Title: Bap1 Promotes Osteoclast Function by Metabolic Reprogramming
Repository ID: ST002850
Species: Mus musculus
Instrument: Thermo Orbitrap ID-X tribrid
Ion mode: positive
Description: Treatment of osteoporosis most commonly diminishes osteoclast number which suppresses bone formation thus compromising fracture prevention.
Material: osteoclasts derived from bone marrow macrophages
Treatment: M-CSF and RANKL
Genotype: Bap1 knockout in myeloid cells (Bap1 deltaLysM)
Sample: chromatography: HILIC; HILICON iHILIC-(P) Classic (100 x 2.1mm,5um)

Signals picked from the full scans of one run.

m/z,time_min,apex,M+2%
150.103,13.45,2.4e3,-
134.118,13.45,2.3e3,-
202.968,13.48,3.9e3,-
101.079,13.48,3.2e3,-
209.129,13.48,3.0e3,-
256.175,13.48,3.0e3,-
594.832,13.48,3.0e3,-
195.088,13.48,2.7e3,-
99.067,13.48,2.6e3,-
136.062,13.52,5.5e4,-
302.896,13.52,3.5e3,-
138.103,13.52,3.2e3,-
102.128,13.55,4.2e4,-
103.087,13.55,3.7e3,-
382.903,13.55,3.5e3,-
137.107,13.55,3.2e3,-
158.118,13.55,2.9e3,-
254.175,13.55,2.8e3,-
74.096,13.58,2.9e4,-
111.080,13.61,6.0e3,-
163.087,13.61,3.4e3,-
237.149,13.61,2.5e3,-
88.112,13.65,3.2e4,-
726.845,13.65,3.5e3,-
162.103,13.65,2.8e3,-
354.940,13.65,2.8e3,-
313.176,13.68,3.1e3,-
440.851,13.68,2.5e3,-
133.105,13.68,2.2e3,-
113.035,13.71,3.2e3,-
124.084,13.71,3.1e3,-
193.122,13.71,2.8e3,-
201.123,13.71,2.4e3,-
198.953,13.74,8.4e4,-
161.096,13.74,3.6e3,-
113.060,13.74,3.5e3,-
260.915,13.74,3.4e3,-
257.933,13.74,3.4e3,-
427.378,13.74,2.9e3,-
121.040,13.74,2.9e3,-
